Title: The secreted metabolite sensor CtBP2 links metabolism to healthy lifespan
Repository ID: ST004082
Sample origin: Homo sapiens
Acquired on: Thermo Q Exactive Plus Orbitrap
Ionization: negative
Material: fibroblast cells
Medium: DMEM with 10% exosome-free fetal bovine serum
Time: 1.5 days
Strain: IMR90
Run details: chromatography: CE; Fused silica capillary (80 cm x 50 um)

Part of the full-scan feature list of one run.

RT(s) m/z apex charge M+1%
295 163.025 1.0e4 - -
295 441.101 1.0e4 - -
295 447.099 1.0e4 - -
295 489.193 9.9e3 - -
295 345.140 9.0e3 - -
295 449.115 8.8e3 - -
295 165.040 8.8e3 - -
295 369.080 8.3e3 - -
295 389.130 8.2e3 - -
295 315.093 8.2e3 - -
295 83.014 7.8e3 - -
295 345.104 7.6e3 - -
295 339.093 7.3e3 - -
295 253.056 7.2e3 - -
295 191.056 7.2e3 - -
295 462.182 7.1e3 - -
295 415.109 7.0e3 - -
295 302.134 6.9e3 - -
295 439.085 6.9e3 - -
295 317.109 6.8e3 - -
295 193.072 6.8e3 - -
295 344.135 6.5e3 - -
295 347.119 6.0e3 - -
295 132.030 5.8e3 - -
295 251.077 5.4e3 - -
295 346.150 1.5e5 - -
295 127.051 9.5e4 1 9
295 286.114 9.4e4 - -
295 330.123 6.4e4 1 17
295 325.125 2.3e4 - -
295 507.204 2.2e4 1 31
295 195.051 1.8e4 - -
295 457.096 1.5e4 - -
295 357.151 1.5e4 - -
295 343.124 1.4e4 - -
295 119.050 1.4e4 - -
295 237.061 1.4e4 - -
295 209.066 1.4e4 - -
295 451.130 1.3e4 - -
295 221.066 1.3e4 - -
295 357.104 1.2e4 - -
295 533.692 8.8e3 - -
295 298.114 8.8e3 - -
295 433.120 8.6e3 - -
295 151.061 7.8e3 - -
295 329.109 7.0e3 - -
295 88.987 6.9e3 - -
295 387.162 6.8e3 - -
295 417.172 6.3e3 - -
295 251.041 6.0e3 - -
295 455.080 5.6e3 - -
295 253.093 5.4e3 - -
295 391.145 5.4e3 - -
295 102.020 5.2e3 - -
295 387.114 5.2e3 - -
296 287.098 1.6e4 - -
296 73.029 1.4e4 - -
296 329.087 1.4e4 - -
296 696.030 9.6e3 - -
296 423.091 7.2e3 - -
296 662.262 6.3e3 - -
296 271.074 5.5e3 - -
296 235.046 5.3e3 - -
296 164.068 5.1e3 - -
296 181.077 2.5e4 - -
296 336.141 2.1e4 - -
296 161.045 1.6e4 - -
296 93.034 1.5e4 - -
296 181.078 8.9e3 - -
296 463.073 8.0e3 - -
296 511.165 7.2e3 - -
296 323.098 7.1e3 - -
296 98.974 6.5e3 - -
296 414.981 5.6e3 - -
296 341.120 5.4e3 - -
296 181.079 5.3e3 - -
297 148.044 2.0e5 1 6
297 165.075 7.3e4 1 5
297 154.062 5.5e4 - -
297 326.135 1.9e4 - -
297 163.040 1.6e4 - -
297 278.043 1.1e4 - -
297 89.991 1.1e4 - -
297 262.048 1.0e4 - -
297 75.561 1.0e4 - -
297 252.039 7.2e3 - -
297 310.141 6.9e3 - -
297 286.102 5.9e3 - -
297 394.975 5.3e3 - -
297 299.124 5.1e3 - -
297 147.045 1.9e4 - -
297 246.020 5.9e3 - -
297 327.151 5.1e3 - -
298 274.141 1.6e4 - -
298 313.113 1.4e4 - -
298 257.039 6.3e3 - -
299 127.051 8.6e4 - -
299 216.028 4.1e4 - -
299 273.013 7.2e3 - -
299 280.994 6.6e3 - -
299 104.035 1.8e5 - -
299 146.059 1.8e4 - -
299 101.072 7.9e3 - -
300 243.038 2.0e5 1 6
300 124.007 1.8e5 - -
300 291.131 1.2e5 1 12
300 264.120 5.4e4 1 10
300 710.009 2.3e4 - -
300 250.104 1.2e4 - -
300 266.088 1.1e4 - -
300 235.057 1.0e4 - -
300 176.936 9.5e3 - -
300 570.178 7.1e3 - -
300 88.988 3.1e5 - -
300 480.183 5.2e4 1 24
300 578.160 1.7e4 - -
300 168.066 9.0e3 - -
300 280.103 7.0e3 - -
300 302.076 7.0e3 - -
300 270.076 5.6e3 - -
300 378.080 5.2e3 - -
301 225.061 9.1e3 - -
301 104.035 2.1e5 1 4
301 202.012 1.6e4 - -
301 307.114 7.1e3 - -
302 124.007 3.4e5 - -
302 216.028 1.1e5 1 4
302 74.025 1.1e5 - -
302 334.125 1.7e4 1 22
302 72.009 8.9e3 - -
302 279.052 7.9e3 - -
302 432.102 7.4e3 - -
302 259.091 6.1e3 - -
302 223.093 5.7e3 - -
302 78.959 3.6e5 - -
302 238.010 5.9e3 - -
302 267.073 5.9e3 - -
303 237.109 2.0e4 1 9
303 73.029 1.0e4 - -
303 275.065 6.5e3 - -
303 71.014 5.2e3 - -
303 242.096 5.1e4 - -
303 79.957 2.4e4 - -
303 163.061 2.1e4 - -
303 87.009 1.1e4 - -
303 101.024 1.0e4 - -
303 118.053 6.3e3 - -
303 214.039 6.0e3 - -
303 89.024 5.6e3 - -
304 306.086 1.4e5 1 8
304 131.046 1.0e5 - -
304 94.981 1.8e4 - -
304 181.068 1.4e4 - -
304 502.040 9.9e3 - -
304 156.991 8.4e3 - -
304 223.082 8.3e3 - -
304 166.066 5.4e3 - -
304 78.959 3.5e5 - -
304 116.983 8.4e4 - -
304 404.063 7.4e3 - -
305 78.959 3.4e5 - -
305 75.562 1.3e4 - -
305 409.956 5.5e3 - -
305 186.965 5.8e4 - -
305 108.996 2.0e4 - -
305 174.947 1.9e4 - -
305 214.003 1.7e4 1 7
305 515.915 1.1e4 - -
305 223.980 8.5e3 - -
305 640.929 7.3e3 - -
306 76.970 9.4e3 - -
306 154.062 6.1e3 - -
307 313.125 3.6e4 - -
307 181.068 5.9e3 - -
308 221.984 1.8e5 - -
308 249.022 1.5e5 - -
308 79.957 5.6e4 - -
308 346.999 4.5e4 - -
308 319.961 2.7e4 - -
308 417.938 2.1e4 - -
308 113.036 1.6e4 - -
308 529.078 1.1e4 - -
308 431.101 9.4e3 - -
308 436.994 9.2e3 - -
308 556.115 7.3e3 - -
308 792.982 7.1e3 - -
308 986.098 5.4e3 - -
308 131.046 2.4e5 - -
308 125.011 3.0e4 - -
308 125.007 9.9e3 - -
308 125.004 5.6e3 - -
309 300.181 6.9e3 - -
309 765.945 5.1e3 - -
309 176.936 1.1e4 - -
310 667.967 1.6e4 - -
310 922.664 6.2e3 - -
310 243.966 5.5e3 - -
310 472.013 6.2e4 1 6
310 444.976 4.6e4 - -
310 569.990 3.0e4 1 8
